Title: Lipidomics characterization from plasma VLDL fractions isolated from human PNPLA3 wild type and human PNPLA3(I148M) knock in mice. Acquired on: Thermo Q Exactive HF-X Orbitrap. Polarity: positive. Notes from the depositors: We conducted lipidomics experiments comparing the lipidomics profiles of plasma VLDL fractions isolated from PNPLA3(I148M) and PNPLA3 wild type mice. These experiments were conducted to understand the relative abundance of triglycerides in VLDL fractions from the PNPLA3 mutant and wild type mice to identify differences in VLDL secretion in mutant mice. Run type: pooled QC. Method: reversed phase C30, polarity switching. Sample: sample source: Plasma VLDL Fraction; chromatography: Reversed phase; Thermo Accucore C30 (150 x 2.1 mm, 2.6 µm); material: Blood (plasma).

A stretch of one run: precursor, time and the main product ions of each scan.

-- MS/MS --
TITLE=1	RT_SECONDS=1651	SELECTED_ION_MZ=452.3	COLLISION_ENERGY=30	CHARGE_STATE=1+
63.8  30%
68.4  31%
73.8  29%
74.6  32%
77.5  31%
77.5  27%
102.8  36%
112.7  27%
118.2  27%
126.9  28%
137.5  31%
145.1  30%
171.0  29%
174.6  29%
205.2  29%
221.5  55%
221.6  100%
225.1  38%
337.0  30%
339.4  29%
357.7  35%
414.5  30%

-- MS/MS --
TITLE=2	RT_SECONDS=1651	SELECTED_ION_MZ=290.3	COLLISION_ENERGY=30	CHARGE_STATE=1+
51.8  47%
56.5  44%
56.6  42%
66.0  59%
94.3  51%
120.1  50%
223.5  100%
223.5  47%

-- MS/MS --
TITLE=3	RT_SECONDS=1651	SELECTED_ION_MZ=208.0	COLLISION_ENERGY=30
52.9  68%
54.0  82%
55.1  73%
58.1  77%
62.3  78%
62.7  72%
62.7  96%
62.8  89%
65.4  78%
65.4  99%
72.5  93%
76.3  100%
79.6  80%
85.5  78%
88.2  77%
89.0  87%

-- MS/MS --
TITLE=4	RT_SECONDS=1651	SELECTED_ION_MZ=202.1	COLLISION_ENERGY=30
53.3  69%
57.2  71%
57.6  72%
59.0  64%
60.2  80%
60.4  81%
60.5  76%
61.0  69%
62.8  70%
63.0  70%
65.4  69%
68.0  86%
70.8  84%
70.9  75%
70.9  90%
73.2  100%
73.9  98%
73.9  72%
100.4  92%
149.1  80%
160.5  82%
185.9  86%

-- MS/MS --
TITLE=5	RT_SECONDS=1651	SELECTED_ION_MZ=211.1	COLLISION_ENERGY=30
58.2  70%
62.7  79%
62.7  76%
62.8  75%
65.2  86%
66.5  74%
67.9  100%
73.8  93%
77.7  91%
99.3  82%
100.2  88%
108.0  88%
121.3  81%
148.7  80%
176.3  83%

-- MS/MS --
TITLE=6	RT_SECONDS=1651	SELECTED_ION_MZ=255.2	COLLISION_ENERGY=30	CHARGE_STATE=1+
54.1  43%
54.7  43%
58.4  49%
58.8  45%
66.0  44%
68.6  55%
68.7  48%
77.2  50%
108.6  50%
117.3  51%
125.6  50%
185.2  51%
224.2  100%
224.2  51%

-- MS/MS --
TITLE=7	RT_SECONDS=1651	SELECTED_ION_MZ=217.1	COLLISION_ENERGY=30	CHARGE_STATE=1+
55.0  64%
61.0  72%
62.9  61%
62.9  80%
62.9  70%
65.5  100%
65.5  69%
68.2  76%
68.2  80%
68.2  74%
68.2  87%
81.8  75%
90.9  66%
93.3  71%
113.6  80%
145.4  66%
153.6  69%
166.0  73%
175.7  80%
175.8  82%
199.0  76%
211.2  72%

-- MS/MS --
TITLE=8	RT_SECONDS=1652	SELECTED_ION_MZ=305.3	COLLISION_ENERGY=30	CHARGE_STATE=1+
58.8  73%
62.7  65%
63.5  65%
65.9  64%
66.1  64%
66.9  67%
69.0  62%
69.5  62%
71.6  66%
74.8  61%
119.2  62%
150.4  72%
204.9  63%
214.5  66%
220.6  62%
223.2  85%
223.2  100%
224.8  77%
225.1  76%
259.6  75%
289.9  81%
302.2  68%

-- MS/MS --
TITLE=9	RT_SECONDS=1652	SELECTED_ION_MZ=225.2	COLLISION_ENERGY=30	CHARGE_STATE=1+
53.0  60%
54.6  52%
56.3  50%
63.4  64%
63.4  65%
63.6  53%
66.1  65%
71.6  59%
75.0  62%
100.5  57%
119.2  54%
120.8  66%
149.5  63%
151.2  65%
152.2  55%
184.0  58%
186.9  59%
224.9  100%
225.1  70%
225.1  84%

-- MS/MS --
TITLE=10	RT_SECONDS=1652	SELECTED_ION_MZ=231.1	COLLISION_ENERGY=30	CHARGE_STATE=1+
55.0  57%
57.1  69%
61.0  66%
61.5  68%
62.5  70%
63.6  65%
66.0  80%
81.2  63%
83.1  69%
107.8  70%
119.1  66%
120.9  73%
130.8  71%
224.7  80%
224.8  100%
225.1  96%

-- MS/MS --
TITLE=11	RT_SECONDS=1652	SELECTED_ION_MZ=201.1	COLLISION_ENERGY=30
52.5  85%
58.9  89%
66.0  93%
90.0  85%
116.5  100%

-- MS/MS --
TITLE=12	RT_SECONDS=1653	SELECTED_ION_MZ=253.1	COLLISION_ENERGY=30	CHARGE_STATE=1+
54.0  61%
62.6  57%
63.5  72%
63.6  64%
63.8  59%
71.7  64%
76.6  61%
77.5  57%
89.5  63%
109.8  61%
129.5  62%
134.3  63%
181.6  58%
183.1  57%
197.8  66%
222.4  61%
224.2  67%
224.2  100%

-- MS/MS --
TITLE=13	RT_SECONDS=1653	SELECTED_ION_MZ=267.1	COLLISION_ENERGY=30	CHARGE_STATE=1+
51.9  58%
51.9  58%
52.7  63%
61.1  55%
63.5  63%
66.0  69%
68.8  60%
68.8  58%
79.7  67%
81.7  67%
96.6  54%
114.6  64%
114.6  78%
176.5  62%
185.9  73%
203.8  69%
223.9  71%
223.9  100%
225.1  87%

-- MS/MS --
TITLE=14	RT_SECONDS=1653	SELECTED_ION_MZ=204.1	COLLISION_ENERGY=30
62.4  68%
62.6  78%
63.0  91%
63.0  65%
65.2  73%
65.5  67%
65.6  77%
65.6  76%
66.2  94%
68.2  70%
71.1  79%
71.1  82%
71.1  82%
75.8  70%
86.6  72%
109.7  100%
163.3  71%

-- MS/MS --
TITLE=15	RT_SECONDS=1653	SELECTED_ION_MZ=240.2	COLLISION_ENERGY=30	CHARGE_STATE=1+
52.8  71%
55.7  67%
56.7  68%
58.7  66%
61.0  81%
61.4  65%
63.5  72%
68.8  68%
68.8  98%
74.7  80%
79.0  65%
83.3  72%
108.6  75%
132.3  75%
177.9  67%
224.5  100%
225.1  96%

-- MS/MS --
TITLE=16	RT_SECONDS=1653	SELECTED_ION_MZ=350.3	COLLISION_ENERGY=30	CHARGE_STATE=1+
52.9  30%
53.9  30%
61.1  34%
61.4  33%
63.4  39%
66.1  33%
66.1  36%
70.1  34%
71.7  39%
71.8  35%
84.9  30%
86.8  39%
101.6  31%
121.0  34%
139.9  34%
222.6  35%
222.6  100%
225.6  36%
321.7  34%
322.7  38%
335.9  31%

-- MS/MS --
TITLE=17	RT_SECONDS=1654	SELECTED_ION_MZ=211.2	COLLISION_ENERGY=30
61.1  80%
62.3  72%
63.0  79%
63.5  82%
63.6  99%
66.0  80%
66.8  89%
68.8  100%
81.3  90%
89.5  84%
106.9  85%
119.8  93%
148.6  91%
165.6  93%
178.3  89%
183.3  93%

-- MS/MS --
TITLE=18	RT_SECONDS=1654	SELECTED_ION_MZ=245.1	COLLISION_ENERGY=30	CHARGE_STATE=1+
50.1  24%
51.6  24%
51.9  25%
55.7  28%
65.5  31%
65.5  28%
68.2  27%
74.0  27%
77.4  26%
80.9  31%
93.8  26%
101.7  30%
112.0  30%
136.5  31%
147.7  30%
223.0  100%

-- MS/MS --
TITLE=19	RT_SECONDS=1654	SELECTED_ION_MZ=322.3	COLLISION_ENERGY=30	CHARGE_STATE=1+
51.2  29%
53.5  32%
61.3  30%
62.4  29%
62.9  29%
65.4  27%
65.4  34%
65.7  28%
68.2  33%
74.1  27%
74.1  32%
88.5  28%
91.1  29%
92.8  32%
163.4  28%
170.0  27%
184.6  28%
223.4  100%
287.3  29%
301.5  47%

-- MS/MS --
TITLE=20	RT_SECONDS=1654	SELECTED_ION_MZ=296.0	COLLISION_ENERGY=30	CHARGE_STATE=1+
53.9  50%
61.6  56%
62.9  62%
63.5  47%
66.1  59%
69.3  46%
71.7  52%
74.2  46%
77.7  50%
98.5  50%
115.1  51%
121.6  50%
135.2  53%
135.3  51%
154.0  51%
218.2  62%
223.4  65%
223.4  100%
289.7  56%

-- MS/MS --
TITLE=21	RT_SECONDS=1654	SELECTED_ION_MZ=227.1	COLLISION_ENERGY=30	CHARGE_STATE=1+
51.5  21%
65.4  24%
74.0  27%
75.9  23%
80.1  23%
98.9  24%
109.2  22%
144.8  22%
152.1  23%
168.3  23%
179.5  26%
183.0  23%
183.6  24%
222.9  100%

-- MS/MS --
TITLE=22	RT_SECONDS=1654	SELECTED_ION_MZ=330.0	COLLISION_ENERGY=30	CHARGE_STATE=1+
54.6  51%
61.6  43%
63.4  58%
63.6  41%
64.2  46%
66.0  44%
68.6  50%
74.7  53%
81.2  42%
89.1  51%
108.4  52%
131.2  44%
155.3  52%
166.2  50%
170.7  44%
179.0  50%
204.7  48%
210.5  50%
222.8  63%
222.8  100%
222.9  44%
225.1  59%

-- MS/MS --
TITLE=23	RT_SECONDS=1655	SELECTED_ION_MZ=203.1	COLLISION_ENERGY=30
62.6  73%
65.5  100%
82.6  84%
145.7  79%
164.8  89%
166.3  96%

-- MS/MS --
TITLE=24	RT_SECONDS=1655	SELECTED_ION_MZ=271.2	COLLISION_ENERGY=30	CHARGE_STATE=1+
56.0  51%
57.8  47%
63.4  77%
65.9  70%
66.0  67%
98.6  52%
104.9  71%
142.1  53%
142.5  55%
187.2  55%
201.4  73%
223.8  54%
223.8  100%
225.1  76%
225.1  72%
242.8  67%

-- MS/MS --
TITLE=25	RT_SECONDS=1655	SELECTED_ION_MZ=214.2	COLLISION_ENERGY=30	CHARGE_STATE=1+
59.2  67%
62.1  66%
62.8  100%
62.9  99%
65.3  70%
65.4  81%
65.4  80%
66.0  68%
68.1  89%
71.0  83%
77.3  75%
77.3  67%
92.7  84%
93.3  76%
113.1  75%
117.0  67%
119.4  82%
148.4  85%
197.9  82%
206.8  73%

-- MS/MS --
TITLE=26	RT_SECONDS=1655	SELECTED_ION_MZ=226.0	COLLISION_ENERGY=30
51.2  82%
51.8  87%
52.0  90%
58.9  95%
64.0  100%
65.9  83%
68.5  97%
68.7  93%
71.6  92%
125.5  90%
140.0  91%
142.8  88%
170.5  99%
179.9  85%
190.1  87%

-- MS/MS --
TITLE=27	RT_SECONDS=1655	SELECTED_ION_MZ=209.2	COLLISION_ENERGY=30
52.1  64%
56.9  70%
58.7  59%
61.0  72%
63.4  83%
63.4  65%
65.9  100%
68.7  71%
69.1  71%
80.0  67%
85.1  64%
91.9  76%
102.1  78%
112.1  66%
151.4  67%
184.5  75%
204.1  72%

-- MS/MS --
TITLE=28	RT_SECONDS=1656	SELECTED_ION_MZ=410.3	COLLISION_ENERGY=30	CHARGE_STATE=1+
55.6  30%
65.4  36%
68.1  38%
79.9  31%
84.4  38%
87.5  32%
88.5  32%
92.8  31%
97.2  31%
106.2  30%
113.1  32%
114.4  32%
140.5  31%
146.9  31%
153.8  32%
167.4  34%
215.0  32%
224.8  100%
273.0  39%
292.4  31%
321.0  32%
353.0  31%

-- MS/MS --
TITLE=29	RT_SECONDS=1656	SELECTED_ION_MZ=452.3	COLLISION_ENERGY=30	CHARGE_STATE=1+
58.7  19%
61.4  19%
62.0  19%
65.4  20%
65.4  17%
65.4  21%
65.5  17%
68.1  26%
68.2  23%
71.0  22%
75.8  21%
80.9  19%
84.1  21%
84.6  21%
94.1  20%
100.6  24%
117.6  26%
143.6  20%
194.7  20%
222.4  100%
402.3  22%
446.0  22%

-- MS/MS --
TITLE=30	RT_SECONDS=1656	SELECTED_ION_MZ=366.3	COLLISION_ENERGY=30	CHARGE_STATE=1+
58.4  28%
66.1  31%
68.8  26%
71.0  28%
75.2  27%
119.0  28%
133.8  28%
150.9  34%
157.7  30%
177.2  35%
222.4  100%
225.1  27%
225.1  34%
225.1  33%
301.5  36%

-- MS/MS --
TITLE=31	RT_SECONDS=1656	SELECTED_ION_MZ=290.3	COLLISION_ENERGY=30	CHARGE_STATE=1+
63.4  72%
63.5  87%
68.6  83%
68.7  82%
68.8  96%
69.2  65%
92.5  68%
106.3  77%
137.0  65%
142.3  74%
165.9  82%
223.5  98%
223.5  83%
224.4  64%
225.1  100%
253.6  62%
270.9  67%

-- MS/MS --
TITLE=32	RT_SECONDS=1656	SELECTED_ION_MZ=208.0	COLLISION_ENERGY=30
54.6  82%
68.9  75%
71.1  77%
76.6  79%
77.3  77%
80.5  79%
88.6  80%
95.6  100%
100.6  78%
102.7  81%
130.4  80%
135.7  85%
178.2  78%

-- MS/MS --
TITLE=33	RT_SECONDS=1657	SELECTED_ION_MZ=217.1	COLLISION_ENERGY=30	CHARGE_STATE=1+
52.6  77%
58.8  87%
61.1  79%
66.0  83%
68.4  69%
71.7  72%
93.6  100%
96.9  88%
159.9  75%
171.3  83%
177.8  89%
179.4  79%
192.3  86%

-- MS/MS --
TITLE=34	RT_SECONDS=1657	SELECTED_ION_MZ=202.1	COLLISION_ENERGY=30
52.2  78%
55.3  74%
63.0  76%
65.2  87%
65.4  100%
65.4  88%
65.6  71%
68.2  91%
68.2  88%
69.1  89%
73.8  89%
73.9  83%
76.9  80%
77.3  74%
77.3  89%
92.8  95%
96.0  81%
101.2  94%
168.5  95%

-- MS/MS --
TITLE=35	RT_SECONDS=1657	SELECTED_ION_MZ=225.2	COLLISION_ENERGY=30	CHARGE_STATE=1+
55.7  37%
55.8  35%
56.9  35%
59.6  36%
68.2  37%
68.4  40%
72.5  44%
74.6  40%
77.9  37%
91.9  41%
99.7  53%
135.6  57%
149.1  42%
164.3  39%
193.3  40%
223.2  53%
223.2  100%
223.2  78%

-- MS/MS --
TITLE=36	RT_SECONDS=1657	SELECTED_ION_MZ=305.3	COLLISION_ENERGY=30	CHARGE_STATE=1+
55.0  25%
55.4  23%
58.2  25%
62.8  26%
62.9  25%
65.3  26%
68.1  34%
68.1  30%
68.1  27%
68.2  27%
77.3  31%
88.4  25%
108.9  23%
112.7  29%
120.2  30%
131.0  29%
136.6  25%
143.7  26%
171.0  27%
214.8  26%
222.1  100%
301.5  49%

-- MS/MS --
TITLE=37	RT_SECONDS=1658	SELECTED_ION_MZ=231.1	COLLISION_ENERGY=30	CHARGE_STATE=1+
62.8  38%
62.8  36%
62.8  40%
65.4  33%
68.0  38%
73.8  39%
78.8  33%
107.3  40%
129.7  35%
130.5  37%
153.4  36%
155.5  38%
156.5  34%
156.9  38%
224.1  38%
225.7  100%

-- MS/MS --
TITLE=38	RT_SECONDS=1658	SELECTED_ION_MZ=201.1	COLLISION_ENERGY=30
52.7  80%
52.8  75%
74.4  87%
79.3  82%
80.7  89%
93.5  100%
93.5  84%
105.6  90%
106.7  98%
111.4  93%
163.8  95%
170.1  85%
176.3  81%
180.2  100%
185.1  93%

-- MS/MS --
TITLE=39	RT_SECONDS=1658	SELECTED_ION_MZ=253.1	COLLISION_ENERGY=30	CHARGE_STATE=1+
52.5  54%
54.2  52%
68.8  72%
71.7  54%
142.7  59%
224.1  62%
224.2  100%
225.1  74%

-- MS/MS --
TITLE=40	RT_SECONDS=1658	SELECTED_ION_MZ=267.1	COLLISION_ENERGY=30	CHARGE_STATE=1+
54.8  57%
56.3  56%
61.8  58%
62.6  57%
64.1  69%
67.7  65%
68.5  58%
69.3  57%
71.7  60%
77.6  59%
80.9  68%
93.9  62%
121.1  60%
125.3  65%
162.1  59%
188.6  63%
211.5  59%
223.9  73%
223.9  100%

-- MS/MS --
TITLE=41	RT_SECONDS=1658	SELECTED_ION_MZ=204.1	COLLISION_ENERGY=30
52.3  73%
53.4  83%
54.8  78%
58.8  73%
61.2  98%
78.2  74%
87.6  76%
89.7  100%
89.9  71%
100.1  81%
102.1  81%
116.4  80%
117.1  97%
136.6  74%
141.7  79%
150.6  73%

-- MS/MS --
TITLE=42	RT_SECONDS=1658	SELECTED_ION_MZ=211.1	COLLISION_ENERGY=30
51.3  81%
54.4  71%
54.7  82%
56.7  94%
57.1  83%
60.0  86%
60.6  83%
65.1  80%
71.7  83%
71.7  86%
90.3  82%
101.4  90%
101.8  93%
127.9  79%
127.9  100%
176.5  83%
196.4  86%

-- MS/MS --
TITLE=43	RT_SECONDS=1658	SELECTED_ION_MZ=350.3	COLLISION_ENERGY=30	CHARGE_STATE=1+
58.3  32%
75.9  29%
78.0  34%
80.3  31%
88.7  32%
103.3  30%
134.9  31%
135.6  30%
135.7  34%
142.2  31%
162.9  34%
188.7  30%
196.6  33%
222.6  100%
222.6  33%
225.1  35%
225.1  39%
254.5  38%
286.3  32%
295.0  35%
301.5  34%
347.0  32%

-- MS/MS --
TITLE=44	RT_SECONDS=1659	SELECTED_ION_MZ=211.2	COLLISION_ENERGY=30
56.8  84%
58.5  76%
60.5  95%
63.4  99%
63.5  87%
63.6  90%
68.8  96%
74.8  91%
75.9  80%
81.4  95%
85.8  97%
102.0  80%
113.8  90%
151.9  100%
183.9  88%

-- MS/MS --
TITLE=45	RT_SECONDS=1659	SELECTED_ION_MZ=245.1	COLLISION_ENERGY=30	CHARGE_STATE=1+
54.2  72%
54.8  59%
60.2  64%
61.0  61%
61.1  66%
63.5  75%
63.6  77%
64.8  72%
66.0  68%
79.9  74%
158.5  82%
179.5  70%
180.3  70%
198.4  69%
224.4  100%
225.1  91%

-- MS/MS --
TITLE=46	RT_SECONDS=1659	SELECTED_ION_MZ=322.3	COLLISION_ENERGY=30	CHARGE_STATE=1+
50.0  34%
50.1  34%
54.6  31%
55.4  31%
63.3  37%
65.2  32%
65.5  40%
77.4  34%
80.1  38%
81.1  35%
84.6  38%
92.4  33%
95.1  33%
106.4  31%
116.3  32%
131.9  33%
160.5  34%
195.0  37%
223.4  100%
264.5  35%
297.9  40%
303.7  39%

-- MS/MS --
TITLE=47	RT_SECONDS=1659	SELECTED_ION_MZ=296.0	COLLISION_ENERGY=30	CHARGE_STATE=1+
58.8  65%
61.1  60%
66.1  59%
78.0  68%
96.7  64%
101.3  58%
114.9  53%
115.4  56%
131.3  61%
170.1  57%
174.6  77%
223.4  100%
223.4  94%
225.1  74%
233.5  61%
279.9  67%

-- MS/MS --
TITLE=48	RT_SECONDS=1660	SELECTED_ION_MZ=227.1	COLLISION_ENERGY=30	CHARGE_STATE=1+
57.5  90%
63.4  81%
65.7  80%
66.1  94%
68.9  79%
83.9  95%
88.8  88%
96.1  80%
112.1  86%
224.9  100%

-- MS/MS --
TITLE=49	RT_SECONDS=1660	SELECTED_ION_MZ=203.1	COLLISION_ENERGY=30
50.1  67%
54.1  62%
56.0  61%
56.1  57%
56.2  70%
57.1  59%
57.6  62%
58.2  100%
62.9  70%
65.4  66%
74.0  71%
76.1  68%
76.2  61%
89.2  83%
97.3  68%
123.2  69%

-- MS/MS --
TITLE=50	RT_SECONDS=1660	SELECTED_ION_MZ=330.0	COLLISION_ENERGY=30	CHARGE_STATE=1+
61.0  40%
66.0  45%
95.0  40%
222.8  100%
227.6  43%
234.8  41%
239.9  46%
246.8  42%
253.3  46%
265.9  45%
301.5  63%

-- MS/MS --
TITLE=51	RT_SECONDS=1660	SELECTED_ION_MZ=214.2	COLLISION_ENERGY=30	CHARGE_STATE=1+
50.1  56%
53.0  56%
62.8  61%
62.9  82%
65.4  65%
65.4  76%
65.4  66%
67.1  58%
68.1  70%
68.1  100%
68.1  63%
70.9  64%
71.0  63%
82.4  61%
92.0  63%
99.1  56%
127.6  66%
130.1  58%
141.3  60%
158.2  64%
166.6  56%
197.8  61%

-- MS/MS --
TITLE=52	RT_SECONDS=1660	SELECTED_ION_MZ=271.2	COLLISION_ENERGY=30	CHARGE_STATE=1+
58.7  45%
63.4  49%
65.7  48%
66.0  48%
66.1  54%
71.6  54%
71.6  61%
76.3  53%
84.8  53%
91.6  54%
100.1  47%
100.6  58%
116.3  49%
150.1  60%
180.5  61%
218.6  57%
223.8  100%
225.1  65%
257.5  63%

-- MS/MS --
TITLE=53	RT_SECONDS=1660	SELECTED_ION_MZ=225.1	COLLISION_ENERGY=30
51.4  56%
54.1  58%
68.4  69%
71.4  59%
73.8  72%
74.2  65%
79.7  75%
93.3  60%
97.7  69%
99.6  67%
110.0  71%
112.9  68%
145.3  65%
152.5  59%
152.6  64%
168.6  60%
222.8  77%
224.9  100%
225.1  87%

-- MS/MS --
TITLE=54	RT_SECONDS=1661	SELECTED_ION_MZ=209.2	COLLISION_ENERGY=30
55.0  67%
60.4  77%
60.6  70%
64.4  81%
65.2  74%
65.4  72%
67.0  68%
77.0  100%
83.6  94%
88.5  76%
107.0  82%
122.4  81%
202.3  72%

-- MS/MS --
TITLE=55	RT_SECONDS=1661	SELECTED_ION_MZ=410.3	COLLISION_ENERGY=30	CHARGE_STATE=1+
54.3  46%
54.7  57%
61.2  52%
62.6  51%
65.2  52%
69.4  61%
79.0  58%
147.6  52%
152.2  50%
224.5  100%
241.6  52%

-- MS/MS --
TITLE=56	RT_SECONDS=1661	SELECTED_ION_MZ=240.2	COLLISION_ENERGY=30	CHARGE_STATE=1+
51.1  40%
58.4  42%
65.2  40%
67.9  46%
70.7  45%
80.1  40%
80.4  41%
82.7  43%
84.2  46%
95.1  44%
163.4  43%
224.9  100%

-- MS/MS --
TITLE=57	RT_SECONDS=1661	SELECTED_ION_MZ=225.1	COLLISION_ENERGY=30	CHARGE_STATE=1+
52.2  56%
57.4  51%
58.8  52%
63.2  48%
71.4  57%
75.5  50%
76.5  45%
80.5  50%
86.4  51%
86.8  50%
91.6  48%
101.1  56%
143.7  67%
162.6  50%
181.3  51%
185.6  51%
224.9  100%

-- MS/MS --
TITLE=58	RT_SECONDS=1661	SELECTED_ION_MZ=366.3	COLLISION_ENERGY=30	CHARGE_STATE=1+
51.2  18%
60.5  18%
60.6  16%
62.9  17%
62.9  19%
62.9  19%
65.5  20%
65.5  24%
68.1  23%
70.3  18%
78.7  18%
92.7  25%
99.1  19%
102.4  18%
116.8  21%
119.1  21%
140.9  23%
151.9  20%
163.2  18%
217.4  18%
221.6  100%
301.5  32%

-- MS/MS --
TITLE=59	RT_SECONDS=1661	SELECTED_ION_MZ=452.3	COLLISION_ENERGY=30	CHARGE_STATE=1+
51.1  38%
57.4  39%
60.5  38%
62.7  39%
62.7  42%
102.1  43%
108.5  42%
119.5  50%
174.4  43%
224.9  49%
224.9  100%
227.3  44%
234.9  45%

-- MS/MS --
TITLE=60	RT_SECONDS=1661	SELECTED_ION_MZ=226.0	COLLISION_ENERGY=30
60.3  25%
65.5  31%
68.1  29%
68.2  34%
71.0  26%
71.0  33%
71.1  27%
72.7  25%
75.6  28%
82.1  28%
93.5  27%
99.9  24%
101.1  24%
107.7  24%
109.4  26%
112.1  27%
117.2  27%
152.2  26%
154.5  29%
158.2  27%
220.9  100%
221.0  92%

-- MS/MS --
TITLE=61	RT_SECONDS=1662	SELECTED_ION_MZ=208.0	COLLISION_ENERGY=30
50.6  87%
57.4  91%
62.9  75%
65.2  84%
65.5  78%
68.0  87%
74.0  82%
147.5  77%
148.2  85%
148.4  82%
177.4  89%
178.4  100%

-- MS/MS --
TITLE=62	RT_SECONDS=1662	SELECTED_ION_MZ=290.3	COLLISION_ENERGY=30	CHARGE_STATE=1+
52.4  15%
60.5  15%
62.7  15%
63.2  16%
71.0  21%
71.9  16%
73.8  16%
74.1  15%
77.2  14%
88.3  17%
112.8  17%
114.5  17%
135.5  16%
172.7  15%
189.8  15%
190.1  15%
208.9  22%
219.4  16%
221.7  100%
222.1  16%
224.7  24%
251.2  15%

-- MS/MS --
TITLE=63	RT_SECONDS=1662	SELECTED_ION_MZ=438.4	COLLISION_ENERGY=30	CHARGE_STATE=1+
60.3  46%
60.3  47%
62.2  47%
62.7  46%
63.2  46%
65.4  49%
66.5  47%
70.9  57%
79.6  52%
84.5  65%
89.8  49%
126.2  49%
134.6  49%
157.9  50%
173.3  50%
199.6  54%
225.1  74%
225.2  100%
239.9  54%
255.9  49%
355.7  48%
408.6  64%
